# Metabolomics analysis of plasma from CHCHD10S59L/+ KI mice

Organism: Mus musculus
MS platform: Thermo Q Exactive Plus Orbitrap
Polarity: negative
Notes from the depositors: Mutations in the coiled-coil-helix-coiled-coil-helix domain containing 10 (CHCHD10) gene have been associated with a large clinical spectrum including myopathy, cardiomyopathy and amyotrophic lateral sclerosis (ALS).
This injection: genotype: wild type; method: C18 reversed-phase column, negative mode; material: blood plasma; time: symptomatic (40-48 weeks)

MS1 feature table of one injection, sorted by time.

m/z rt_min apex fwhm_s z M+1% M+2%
169.086 8.64 3.7e5 3 - - -
453.176 8.64 1.9e5 3 - - -
616.275 8.64 1.8e5 2 - - -
303.042 8.64 1.7e5 5 - - -
324.094 8.64 1.5e5 5 - - -
672.308 8.64 1.5e5 2 - - -
431.050 8.64 1.4e5 4 - - -
204.066 8.65 7.7e5 6 - - -
488.227 8.65 3.9e5 4 - - -
321.978 8.65 3.6e5 4 - - -
288.038 8.65 3.0e5 4 - - -
378.045 8.65 2.4e5 3 - - -
276.083 8.65 2.1e5 5 - - -
239.054 8.65 1.6e5 5 - - -
165.055 8.65 1.9e5 4 - - -
223.094 8.65 1.7e5 4 - - -
317.057 8.65 1.7e5 5 - - -
441.210 8.65 1.5e5 3 - - -
114.933 8.66 6.6e5 146 - - -
338.063 8.66 1.6e5 4 - - -
349.047 8.66 1.5e5 4 - - -
132.867 8.66 4.5e5 108 - - -
323.092 8.66 3.0e5 5 - - -
319.981 8.66 3.0e5 4 - - -
258.992 8.66 1.3e5 7 - - -
384.059 8.66 5.0e5 5 - - -
180.066 8.66 4.0e5 3 - - -
399.024 8.66 2.1e5 5 - - -
315.042 8.67 5.0e5 5 1 18 -
390.077 8.67 4.4e5 5 1 17 -
160.040 8.67 1.8e5 4 - - -
246.039 8.68 3.0e5 3 - - -
405.144 8.68 2.1e5 4 - - -
186.047 8.68 1.9e5 2 - - -
452.047 8.68 1.7e5 5 - - -
274.130 8.68 1.5e5 4 - - -
118.932 8.68 1.3e5 14 - - -
100.932 8.69 1.8e5 2 - - -
225.060 8.69 2.7e5 4 - - -
215.111 8.69 1.8e5 5 - - -
113.925 8.70 8.0e5 101 - - -
118.926 8.70 3.4e5 2 - - -
170.833 8.70 2.4e5 13 - - -
565.223 8.70 2.4e5 5 - - -
172.829 8.70 1.3e5 13 - - -
104.927 8.70 1.3e5 62 - - -
168.835 8.71 1.4e5 16 - - -
627.653 8.71 1.7e5 4 2 57 -
153.055 8.71 1.5e5 3 - - -
620.172 8.71 1.2e5 3 1 31 -
227.092 8.72 4.9e5 7 1 13 -
623.179 8.72 2.9e5 3 2 59 -
61.987 8.72 3.6e5 28 - - -
352.854 8.72 1.4e5 14 - - -
216.124 8.74 5.9e5 5 1 12 -
179.936 8.74 1.3e5 13 - - -
234.135 8.74 5.5e5 4 1 13 -
103.919 8.74 5.2e5 12 - - -
117.918 8.74 4.6e5 11 - - -
118.926 8.74 3.4e5 2 - - -
211.918 8.74 2.4e5 11 - - -
240.124 8.74 2.4e5 8 - - -
302.071 8.74 1.8e5 6 - - -
231.087 8.74 1.5e5 6 - - -
243.124 8.74 1.4e5 3 - - -
230.140 8.75 6.2e5 4 1 14 -
225.897 8.75 2.4e5 12 - - -
198.936 8.75 1.9e5 33 - - -
238.122 8.75 1.8e5 5 - - -
201.889 8.75 1.4e5 6 - - -
233.931 8.75 1.7e5 57 - - -
239.903 8.75 2.7e5 60 - - -
177.956 8.75 2.5e5 61 - - -
333.120 8.76 3.7e5 4 1 16 -
113.988 8.76 2.3e5 100 - - -
215.868 8.76 1.6e5 10 - - -
248.151 8.76 3.9e5 5 1 13 -
261.851 8.77 1.3e5 12 - - -
186.077 8.77 3.7e5 4 - - -
158.978 8.79 3.9e5 17 - - -
287.114 8.79 2.4e5 5 1 17 -
196.010 8.79 2.4e5 8 - - -
562.166 8.79 2.1e5 3 - - -
462.167 8.79 1.8e5 3 - - -
178.977 8.80 1.6e5 14 - - -
219.951 8.80 1.6e5 61 - - -
245.013 8.81 7.4e5 5 1 13 -
315.107 8.81 2.9e5 3 - - -
196.134 8.81 1.5e5 3 - - -
164.035 8.81 6.6e5 4 1 9 -
120.044 8.81 1.9e5 4 - - -
427.082 8.81 1.5e5 4 1 29 -
197.043 8.82 2.3e5 6 - - -
173.925 8.82 2.0e5 12 - - -
134.874 8.82 1.3e5 12 - - -
255.088 8.82 1.2e5 7 - - -
116.049 8.83 2.1e5 8 - - -
136.871 8.83 1.7e5 14 - - -
313.081 8.83 1.3e5 3 - - -
206.082 8.84 7.3e5 4 1 12 -
294.096 8.84 1.8e5 3 - - -
201.113 8.85 4.4e5 3 1 12 -
184.097 8.85 3.3e5 4 1 12 -
100.925 8.85 1.5e5 16 - - -
278.071 8.85 2.1e5 4 - - -
124.006 8.86 3.0e5 5 - - -
206.046 8.86 1.5e5 3 - - -
118.926 8.86 3.1e5 4 - - -
211.097 8.86 1.9e5 6 - - -
565.223 8.87 1.8e5 5 - - -
427.219 8.87 1.7e5 3 - - -
207.066 8.87 5.5e5 6 - - -
474.212 8.87 2.7e5 3 1 27 -
556.215 8.87 2.3e5 4 1 36 -
524.189 8.87 1.5e5 4 - - -
244.119 8.88 3.5e5 5 1 16 -
245.103 8.88 1.7e5 4 - - -
269.103 8.88 1.5e5 5 - - -
117.918 8.88 5.2e5 3 - - -
454.186 8.88 3.0e5 6 - - -
171.946 8.88 1.6e5 9 - - -
616.312 8.88 1.5e5 3 - - -
606.267 8.88 1.3e5 3 - - -
385.992 8.89 2.5e5 6 - - -
334.982 8.89 1.7e5 6 - - -
290.010 8.89 2.9e5 6 - - -
584.285 8.89 2.6e5 3 - - -
393.010 8.89 2.3e5 6 - - -
275.008 8.89 1.7e5 6 - - -
129.091 8.90 5.0e5 5 - - -
112.084 8.90 3.1e5 5 - - -
241.057 8.90 1.5e5 6 - - -
71.012 8.90 1.3e5 63 - - -
256.119 8.90 1.3e5 5 - - -
109.065 8.90 3.5e5 5 - - -
407.100 8.90 2.3e5 4 1 25 -
331.039 8.91 4.9e5 7 - - -
381.107 8.91 4.0e5 4 1 27 -
809.257 8.91 2.4e5 8 1 43 -
211.038 8.91 7.2e5 5 1 11 -
325.022 8.91 5.9e5 6 - - -
400.083 8.91 4.1e5 4 1 17 -
385.118 8.91 3.7e5 4 1 21 -
413.118 8.91 3.4e5 4 - - -
273.008 8.91 2.7e5 5 - - -
243.124 8.91 2.1e5 7 - - -
279.026 8.91 1.8e5 6 - - -
274.167 8.91 1.3e5 3 - - -
231.087 8.91 1.2e5 4 - - -
294.990 8.92 2.8e5 5 - - -
370.157 8.92 2.7e5 4 1 15 -
231.040 8.92 2.3e5 5 - - -
247.006 8.92 1.3e5 5 - - -
304.026 8.92 4.5e5 6 1 14 -
118.926 8.92 3.0e5 1 - - -
253.023 8.92 3.0e5 7 - - -
172.097 8.92 6.2e5 4 - - -
61.987 8.92 3.8e5 8 - - -
118.926 8.93 3.4e5 2 - - -
809.759 8.93 1.9e5 14 1 38 -
301.130 8.93 1.7e5 12 - - -
201.076 8.94 2.8e5 8 - - -
325.177 8.96 2.1e5 3 - - -
299.114 8.96 1.8e5 6 - - -
118.926 8.96 3.2e5 2 - - -
103.919 8.97 5.0e5 27 - - -
261.135 8.97 1.5e5 4 - - -
229.108 8.97 8.7e5 4 1 13 -
132.922 8.97 4.6e5 101 - - -
245.013 8.98 2.7e5 6 - - -
251.090 8.98 1.5e5 4 - - -
199.097 8.98 2.7e5 5 - - -
217.108 8.99 5.7e5 4 - - -
184.097 8.99 3.0e5 4 - - -
239.090 9.00 1.3e5 3 - - -
258.135 9.00 3.6e5 7 1 15 -
482.217 9.01 5.3e5 3 1 24 -
226.108 9.01 3.5e5 5 1 17 -
202.108 9.01 3.2e5 5 - - -
225.074 9.01 2.5e5 6 - - -
228.124 9.02 1.2e5 5 - - -
115.075 9.02 3.2e5 14 1 8 -
118.926 9.03 3.1e5 4 - - -
220.955 9.03 2.0e5 4 - - -
189.016 9.03 3.0e5 3 - - -
250.988 9.03 1.3e5 3 - - -
121.028 9.04 5.3e5 6 1 10 -
242.140 9.04 2.7e5 9 1 17 -
118.926 9.06 3.0e5 1 - - -
257.094 9.07 1.4e5 3 1 30 -
273.135 9.07 1.2e5 5 - - -
197.043 9.08 2.3e5 6 - - -
130.065 9.08 1.4e5 3 - - -
174.055 9.08 7.8e5 3 1 10 -
218.046 9.08 2.7e5 3 1 13 -
658.711 9.08 1.6e5 8 2 71 -
190.050 9.08 5.5e5 3 1 13 -
240.028 9.08 3.0e5 3 1 15 -
187.006 9.09 1.5e5 7 - - -
255.088 9.09 1.3e5 5 - - -
